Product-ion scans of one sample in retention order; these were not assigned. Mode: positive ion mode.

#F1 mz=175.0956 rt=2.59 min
175.096 | 100;
162.200 | 13;
159.103 | 28;
158.096 | 18;
158.009 | 23;
157.088 | 68;
152.950 | 12;
139.083 | 39;
128.008 | 50;
111.082 | 70;
91.057 | 22

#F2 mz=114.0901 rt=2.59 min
114.093 | 100;
74.850 | 17

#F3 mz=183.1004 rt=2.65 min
183.099 | 41;
160.052 | 47;
159.970 | 100;
156.142 | 43;
153.036 | 41;
151.070 | 56;
150.065 | 50;
148.058 | 44;
141.957 | 48;
140.050 | 57;
123.077 | 47;
123.044 | 41;
121.100 | 44;
113.961 | 64;
113.029 | 38;
108.847 | 44;
97.977 | 40;
94.033 | 41

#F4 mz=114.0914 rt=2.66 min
114.091 | 100;
83.036 | 33

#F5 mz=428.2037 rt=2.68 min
428.206 | 100;
394.234 | 29;
315.249 | 34;
303.061 | 34;
283.211 | 28;
241.049 | 37;
227.085 | 30;
225.109 | 31;
201.095 | 36;
184.073 | 87;
179.103 | 28;
173.084 | 30;
143.069 | 41;
141.088 | 27;
139.076 | 27;
135.078 | 31;
104.107 | 68;
86.099 | 40

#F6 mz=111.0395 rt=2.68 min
99.855 | 66;
96.011 | 100;
88.002 | 62

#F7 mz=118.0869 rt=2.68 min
118.087 | 100;
94.858 | 14;
90.947 | 16

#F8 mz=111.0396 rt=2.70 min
99.013 | 84;
97.027 | 59;
93.071 | 48;
87.005 | 100;
79.018 | 58

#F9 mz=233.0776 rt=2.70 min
233.078 | 100;
227.049 | 40;
223.085 | 11;
218.107 | 38;
217.142 | 49;
217.108 | 75;
216.124 | 37;
216.101 | 46;
215.129 | 47;
213.104 | 11;
197.151 | 30;
175.071 | 15;
173.086 | 35;
159.053 | 34;
153.809 | 10;
113.965 | 30;
107.102 | 31

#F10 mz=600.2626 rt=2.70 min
473.229 | 23;
469.082 | 24;
417.147 | 30;
401.165 | 28;
351.146 | 24;
325.123 | 26;
309.120 | 30;
305.138 | 26;
283.154 | 25;
267.164 | 23;
267.124 | 33;
265.113 | 28;
249.112 | 100;
199.099 | 25;
187.076 | 22;
163.074 | 22;
159.083 | 26;
129.137 | 21

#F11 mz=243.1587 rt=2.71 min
227.124 | 43;
222.068 | 43;
219.999 | 47;
209.115 | 47;
208.096 | 46;
207.139 | 83;
207.107 | 65;
183.105 | 45;
168.060 | 47;
167.112 | 100;
157.036 | 66;
149.100 | 52;
147.051 | 65;
135.085 | 46;
121.098 | 46;
115.073 | 46;
99.048 | 46;
95.090 | 58

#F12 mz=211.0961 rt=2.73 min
211.094 | 61;
202.018 | 25;
198.096 | 21;
195.124 | 39;
193.114 | 43;
193.091 | 23;
181.091 | 23;
169.082 | 27;
153.090 | 24;
150.063 | 28;
149.059 | 100;
137.061 | 19;
135.087 | 26;
125.059 | 25;
118.037 | 27;
110.039 | 25;
100.044 | 30;
99.040 | 24

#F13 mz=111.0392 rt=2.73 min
99.012 | 96;
97.041 | 34;
97.027 | 93;
94.031 | 52;
91.029 | 100;
88.023 | 79

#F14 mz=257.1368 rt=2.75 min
257.138 | 100;
255.069 | 24;
239.124 | 22;
229.055 | 23;
223.115 | 21;
221.078 | 22;
193.147 | 29;
193.058 | 38;
179.066 | 26;
163.102 | 35;
156.108 | 25;
153.088 | 28;
146.105 | 23;
133.089 | 24;
129.049 | 29;
126.982 | 22;
111.080 | 23;
107.090 | 25

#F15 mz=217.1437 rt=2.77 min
217.143 | 71;
208.102 | 88;
201.112 | 72;
194.037 | 68;
183.141 | 96;
177.111 | 63;
174.163 | 86;
174.062 | 78;
173.099 | 77;
173.009 | 100;
157.061 | 72;
155.069 | 79;
148.058 | 91;
145.105 | 62;
137.056 | 63;
129.052 | 79;
111.047 | 88;
108.997 | 65

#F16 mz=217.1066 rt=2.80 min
217.105 | 100;
206.042 | 18;
201.118 | 38;
201.093 | 18;
199.099 | 20;
196.092 | 25;
181.091 | 19;
174.069 | 18;
173.078 | 44;
164.079 | 22;
159.075 | 20;
157.066 | 18;
155.068 | 48;
144.058 | 17;
137.058 | 22;
113.092 | 18;
111.045 | 30;
109.101 | 18

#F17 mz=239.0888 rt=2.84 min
239.089 | 100;
223.128 | 10;
223.097 | 10;
205.124 | 12;
202.089 | 11;
199.099 | 10;
193.169 | 14;
190.081 | 12;
170.047 | 18;
169.051 | 11;
166.086 | 12;
159.846 | 9;
128.033 | 13;
121.065 | 10;
119.048 | 12;
118.070 | 13;
109.070 | 11;
105.032 | 10

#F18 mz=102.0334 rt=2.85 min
97.028 | 49;
88.021 | 100;
79.019 | 55

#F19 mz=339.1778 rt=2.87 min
339.178 | 43;
337.224 | 40;
337.119 | 100;
337.108 | 37;
323.191 | 41;
307.134 | 49;
290.097 | 46;
287.182 | 33;
280.191 | 52;
278.115 | 35;
263.064 | 35;
240.090 | 33;
225.112 | 41;
221.035 | 36;
207.093 | 35;
195.074 | 49;
141.022 | 33;
129.943 | 34

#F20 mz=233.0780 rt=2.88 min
233.080 | 100;
223.103 | 13;
217.133 | 7;
217.104 | 97;
216.124 | 15;
209.035 | 14;
203.085 | 11;
201.047 | 61;
199.169 | 39;
199.127 | 40;
179.074 | 47;
172.060 | 61;
160.979 | 53;
153.038 | 17;
143.102 | 36;
137.091 | 42;
110.075 | 47;
109.109 | 56

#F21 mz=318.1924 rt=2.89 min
303.217 | 37;
302.152 | 37;
293.302 | 37;
285.138 | 36;
283.153 | 100;
281.130 | 45;
265.147 | 66;
264.133 | 37;
247.125 | 37;
219.021 | 37;
216.996 | 41;
167.030 | 43;
165.053 | 43;
163.110 | 37;
150.994 | 43;
147.113 | 46;
137.026 | 47;
97.037 | 35

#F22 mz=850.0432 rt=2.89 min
808.994 | 31;
808.007 | 100;
770.316 | 27;
692.081 | 29;
688.159 | 38;
522.203 | 30;
499.159 | 27;
471.112 | 32;
470.159 | 38;
428.227 | 26;
407.937 | 26;
388.081 | 27;
361.102 | 29;
349.078 | 27;
338.196 | 29;
337.060 | 30;
317.941 | 33;
175.127 | 34

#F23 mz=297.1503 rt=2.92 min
279.136 | 75;
260.119 | 47;
251.172 | 45;
238.095 | 57;
237.090 | 100;
236.136 | 53;
224.108 | 49;
216.112 | 56;
216.074 | 50;
209.147 | 44;
197.115 | 43;
195.088 | 50;
181.051 | 47;
169.108 | 63;
166.845 | 47;
165.091 | 43;
133.071 | 46;
131.051 | 47

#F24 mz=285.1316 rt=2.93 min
285.135 | 100;
273.115 | 15;
269.210 | 11;
267.165 | 14;
261.066 | 14;
255.049 | 15;
251.046 | 10;
243.019 | 12;
239.958 | 15;
212.089 | 14;
183.103 | 17;
177.047 | 13;
169.102 | 17;
165.127 | 12;
130.052 | 14;
124.047 | 15;
119.085 | 13;
101.063 | 21

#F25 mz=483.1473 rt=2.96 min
481.268 | 17;
481.240 | 24;
451.185 | 17;
355.855 | 16;
325.091 | 17;
297.134 | 16;
257.098 | 18;
253.140 | 14;
231.069 | 22;
222.112 | 15;
182.058 | 20;
181.050 | 100;
171.119 | 19;
158.942 | 17;
155.069 | 16;
151.042 | 19;
109.063 | 14;
86.027 | 19

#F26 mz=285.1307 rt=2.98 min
285.134 | 100;
269.145 | 7;
267.169 | 7;
267.081 | 10;
253.082 | 9;
247.121 | 10;
243.934 | 8;
231.032 | 7;
213.232 | 7;
213.092 | 7;
211.109 | 10;
209.144 | 7;
181.149 | 7;
155.109 | 9;
153.149 | 7;
100.122 | 8;
95.098 | 12;
85.062 | 7

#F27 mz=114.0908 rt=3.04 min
114.091 | 100;
97.062 | 28

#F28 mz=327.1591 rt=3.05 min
327.162 | 57;
325.202 | 23;
309.199 | 15;
295.128 | 35;
293.207 | 17;
287.085 | 15;
263.097 | 16;
246.100 | 16;
237.096 | 16;
225.043 | 15;
215.138 | 18;
195.093 | 16;
151.075 | 18;
150.097 | 16;
137.061 | 100;
133.856 | 18;
133.067 | 20;
123.086 | 19

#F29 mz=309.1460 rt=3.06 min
309.144 | 100;
307.151 | 11;
291.139 | 12;
290.077 | 7;
261.725 | 7;
255.173 | 7;
239.090 | 8;
211.138 | 8;
193.127 | 7;
181.053 | 8;
174.966 | 8;
171.099 | 7;
169.126 | 6;
161.092 | 7;
139.112 | 8;
139.076 | 7;
139.055 | 8;
137.095 | 6

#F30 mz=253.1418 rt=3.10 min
253.140 | 100;
244.136 | 22;
238.181 | 23;
237.106 | 16;
235.093 | 18;
220.067 | 20;
219.100 | 22;
217.189 | 15;
209.020 | 15;
207.103 | 32;
206.119 | 20;
197.084 | 26;
183.070 | 18;
175.103 | 15;
159.083 | 20;
145.100 | 19;
109.115 | 25;
99.042 | 22

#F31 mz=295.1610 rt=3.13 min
295.163 | 100;
284.091 | 32;
279.142 | 32;
275.162 | 29;
235.172 | 28;
209.072 | 30;
197.134 | 37;
195.102 | 31;
191.143 | 39;
181.125 | 35;
177.071 | 33;
171.078 | 29;
167.046 | 28;
139.051 | 28;
111.078 | 28;
109.063 | 40;
99.082 | 28;
95.061 | 31

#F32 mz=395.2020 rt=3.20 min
395.203 | 100;
393.453 | 13;
393.191 | 12;
361.223 | 12;
303.141 | 12;
299.173 | 13;
299.139 | 12;
287.128 | 13;
281.137 | 11;
236.139 | 15;
233.128 | 11;
227.126 | 11;
217.125 | 15;
211.090 | 13;
207.059 | 11;
201.087 | 20;
180.082 | 15;
172.120 | 13

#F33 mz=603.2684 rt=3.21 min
433.173 | 12;
417.170 | 8;
416.170 | 28;
415.164 | 100;
415.098 | 8;
324.102 | 5;
264.080 | 10;
263.080 | 25;
246.073 | 12;
245.068 | 28;
227.058 | 27;
220.111 | 6;
210.053 | 6;
209.049 | 12;
205.087 | 5;
153.024 | 5;
141.015 | 6;
101.061 | 7

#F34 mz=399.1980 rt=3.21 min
399.192 | 13;
387.803 | 7;
373.173 | 7;
347.168 | 8;
334.168 | 7;
306.128 | 7;
242.140 | 7;
225.079 | 7;
223.106 | 7;
212.095 | 19;
211.136 | 6;
211.094 | 100;
201.067 | 7;
183.101 | 6;
151.077 | 7;
137.056 | 6;
131.920 | 7;
123.039 | 9

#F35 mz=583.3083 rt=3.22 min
583.301 | 58;
581.280 | 38;
563.200 | 44;
522.280 | 34;
399.175 | 37;
396.215 | 36;
395.205 | 100;
305.176 | 34;
302.176 | 39;
297.166 | 70;
287.125 | 35;
283.110 | 40;
277.065 | 48;
227.051 | 39;
213.086 | 52;
178.072 | 35;
171.065 | 35;
137.060 | 41

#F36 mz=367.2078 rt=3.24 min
367.209 | 100;
365.199 | 35;
351.135 | 22;
350.200 | 24;
269.171 | 27;
267.962 | 20;
267.123 | 25;
233.079 | 25;
227.060 | 25;
221.156 | 22;
206.099 | 20;
195.102 | 25;
187.113 | 25;
175.111 | 20;
163.079 | 20;
138.047 | 23;
99.044 | 20;
95.082 | 22

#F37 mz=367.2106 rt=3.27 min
367.210 | 100;
351.226 | 22;
347.191 | 29;
295.082 | 28;
209.124 | 26;
194.947 | 32;
193.064 | 29;
189.137 | 30;
181.048 | 25;
165.088 | 26;
150.062 | 22;
137.063 | 30;
135.078 | 28;
121.102 | 29;
111.049 | 35;
109.030 | 25;
97.066 | 22;
95.090 | 28

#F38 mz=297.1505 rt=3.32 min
297.149 | 100;
280.139 | 55;
279.145 | 65;
276.093 | 37;
275.255 | 40;
254.006 | 41;
237.091 | 60;
227.087 | 42;
211.084 | 41;
195.083 | 39;
167.135 | 42;
159.115 | 43;
147.082 | 39;
133.064 | 62;
120.052 | 38;
107.052 | 44;
99.080 | 49;
99.058 | 40

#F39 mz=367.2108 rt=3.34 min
367.210 | 100;
365.197 | 47;
349.186 | 19;
287.145 | 18;
263.155 | 18;
253.132 | 18;
251.125 | 24;
237.106 | 20;
220.979 | 20;
209.112 | 28;
207.102 | 20;
203.073 | 18;
199.155 | 18;
193.122 | 19;
155.017 | 22;
153.090 | 22;
145.052 | 23;
117.089 | 18

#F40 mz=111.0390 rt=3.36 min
96.010 | 100;
88.021 | 88;
77.999 | 88

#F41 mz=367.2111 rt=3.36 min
367.211 | 100;
365.260 | 12;
365.197 | 38;
359.133 | 13;
357.117 | 21;
352.197 | 18;
351.214 | 14;
350.213 | 12;
318.086 | 17;
309.166 | 19;
249.144 | 13;
233.158 | 15;
207.096 | 13;
199.118 | 16;
184.105 | 16;
143.102 | 13;
135.089 | 12;
117.099 | 13

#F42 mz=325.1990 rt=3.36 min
325.199 | 100;
323.184 | 40;
323.148 | 58;
309.225 | 49;
301.071 | 86;
291.193 | 38;
291.046 | 43;
277.062 | 46;
276.093 | 43;
247.130 | 42;
219.018 | 39;
211.106 | 43;
181.050 | 86;
178.032 | 43;
177.129 | 40;
114.092 | 85;
110.104 | 36;
109.072 | 36

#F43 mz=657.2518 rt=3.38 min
609.396 | 9;
433.219 | 10;
409.685 | 11;
361.166 | 10;
344.104 | 18;
343.101 | 19;
328.368 | 10;
326.092 | 14;
325.092 | 28;
323.097 | 13;
281.027 | 11;
279.868 | 9;
237.093 | 10;
211.080 | 13;
199.063 | 24;
187.138 | 10;
182.054 | 26;
181.049 | 100

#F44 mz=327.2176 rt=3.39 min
311.217 | 55;
309.205 | 65;
307.202 | 55;
291.186 | 93;
273.191 | 72;
227.163 | 93;
204.146 | 56;
195.102 | 61;
185.079 | 61;
183.099 | 55;
181.088 | 57;
179.004 | 54;
165.089 | 53;
161.135 | 69;
159.083 | 57;
157.120 | 56;
149.061 | 57;
119.085 | 100

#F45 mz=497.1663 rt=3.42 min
458.890 | 29;
326.088 | 28;
321.128 | 27;
313.085 | 42;
298.177 | 45;
295.083 | 43;
253.113 | 39;
250.102 | 34;
210.122 | 31;
185.079 | 49;
175.116 | 28;
170.081 | 33;
169.053 | 61;
159.070 | 28;
151.038 | 100;
137.065 | 27;
111.047 | 39;
99.044 | 32

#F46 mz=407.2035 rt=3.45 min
405.283 | 65;
387.145 | 91;
379.215 | 66;
360.015 | 73;
327.220 | 88;
312.147 | 71;
287.155 | 65;
271.046 | 68;
251.162 | 66;
251.128 | 75;
249.094 | 74;
203.121 | 80;
200.205 | 74;
183.065 | 69;
180.073 | 65;
170.091 | 90;
117.093 | 100;
90.886 | 77

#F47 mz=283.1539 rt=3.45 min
283.156 | 100;
278.085 | 33;
267.157 | 43;
246.836 | 33;
231.141 | 38;
225.100 | 32;
221.150 | 38;
207.105 | 42;
163.112 | 31;
162.901 | 36;
159.120 | 32;
157.108 | 40;
145.099 | 42;
141.053 | 32;
137.100 | 38;
137.061 | 36;
127.110 | 38;
109.071 | 38

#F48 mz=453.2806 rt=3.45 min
453.276 | 82;
451.262 | 100;
451.233 | 43;
444.148 | 36;
437.267 | 29;
433.231 | 31;
412.160 | 29;
409.255 | 34;
375.831 | 29;
373.165 | 25;
308.152 | 25;
285.181 | 28;
267.048 | 30;
193.122 | 31;
187.070 | 27;
157.083 | 27;
121.104 | 25;
101.058 | 25

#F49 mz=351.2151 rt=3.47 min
351.213 | 100;
349.192 | 7;
333.201 | 8;
320.099 | 9;
295.153 | 8;
293.135 | 8;
271.177 | 7;
251.162 | 7;
233.079 | 7;
221.260 | 7;
208.210 | 7;
196.083 | 9;
167.069 | 8;
155.109 | 7;
155.076 | 8;
147.046 | 7;
121.071 | 7;
119.085 | 7

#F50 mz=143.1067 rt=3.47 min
143.105 | 62;
126.100 | 36;
125.096 | 100;
111.040 | 49;
109.036 | 29;
107.089 | 35;
103.027 | 38;
102.033 | 39;
100.030 | 28;
97.101 | 34;
91.027 | 26;
85.027 | 26;
83.088 | 39

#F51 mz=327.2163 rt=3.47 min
327.220 | 100;
293.183 | 55;
267.155 | 54;
259.094 | 52;
241.163 | 52;
223.138 | 52;
222.056 | 58;
192.070 | 53;
191.039 | 53;
177.060 | 53;
165.125 | 59;
163.153 | 70;
157.098 | 53;
133.100 | 52;
123.085 | 71;
107.081 | 50;
99.064 | 53;
93.071 | 66

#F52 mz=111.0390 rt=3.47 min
99.013 | 100;
97.029 | 37;
96.011 | 38;
94.029 | 37;
91.029 | 45;
90.009 | 48;
88.025 | 54

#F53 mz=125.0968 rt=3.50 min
125.097 | 62;
97.064 | 100

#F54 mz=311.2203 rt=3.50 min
309.147 | 44;
293.241 | 52;
293.189 | 100;
266.092 | 57;
255.227 | 50;
249.153 | 49;
224.188 | 48;
214.135 | 67;
213.136 | 48;
207.072 | 44;
193.146 | 51;
181.165 | 61;
179.071 | 47;
163.116 | 53;
107.052 | 50;
99.050 | 44;
91.055 | 45;
85.033 | 53

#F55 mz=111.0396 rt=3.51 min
100.058 | 9;
99.066 | 8;
99.012 | 100;
97.025 | 46;
88.023 | 64;
87.004 | 66

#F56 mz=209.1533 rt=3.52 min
209.150 | 50;
193.116 | 50;
192.068 | 46;
191.127 | 60;
177.079 | 50;
165.128 | 85;
151.109 | 50;
149.060 | 43;
139.074 | 49;
133.101 | 61;
125.061 | 51;
122.108 | 48;
119.089 | 51;
109.105 | 44;
105.036 | 44;
99.080 | 92;
99.044 | 100;
87.043 | 43

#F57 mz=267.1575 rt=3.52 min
267.158 | 100;
260.148 | 23;
249.114 | 25;
245.041 | 26;
225.001 | 25;
210.119 | 21;
207.138 | 26;
206.196 | 24;
205.113 | 26;
164.068 | 24;
152.083 | 27;
149.092 | 29;
133.100 | 24;
131.087 | 30;
125.096 | 33;
115.075 | 25;
105.069 | 23;
97.103 | 24

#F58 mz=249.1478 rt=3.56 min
249.145 | 100;
241.114 | 28;
230.147 | 17;
230.090 | 25;
205.132 | 26;
197.076 | 15;
191.072 | 20;
178.064 | 16;
177.044 | 7;
175.074 | 19;
171.067 | 14;
169.012 | 7;
167.105 | 17;
167.069 | 26;
144.949 | 3;
119.087 | 19;
117.095 | 30;
107.085 | 29

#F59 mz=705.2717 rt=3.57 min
367.225 | 13;
365.139 | 13;
344.103 | 12;
343.135 | 11;
343.102 | 49;
341.105 | 12;
330.139 | 11;
327.155 | 14;
301.043 | 14;
295.099 | 11;
280.144 | 11;
182.049 | 21;
181.083 | 15;
181.050 | 100;
171.104 | 11;
169.079 | 12;
118.082 | 12;
111.044 | 11

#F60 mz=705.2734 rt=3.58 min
679.747 | 10;
672.758 | 10;
658.285 | 10;
484.868 | 11;
433.906 | 10;
348.080 | 10;
344.106 | 16;
343.100 | 43;
325.094 | 14;
266.059 | 9;
199.063 | 21;
191.108 | 10;
182.053 | 11;
181.078 | 15;
181.050 | 100;
179.803 | 12;
141.102 | 10;
137.059 | 13

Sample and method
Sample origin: Homo sapiens
Instrument: maXis
Method: C18 reverse phase, ESI positive, maXis
Clinical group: healthy
Extract: ethanol-water (1:1)
Material: skin swab
Data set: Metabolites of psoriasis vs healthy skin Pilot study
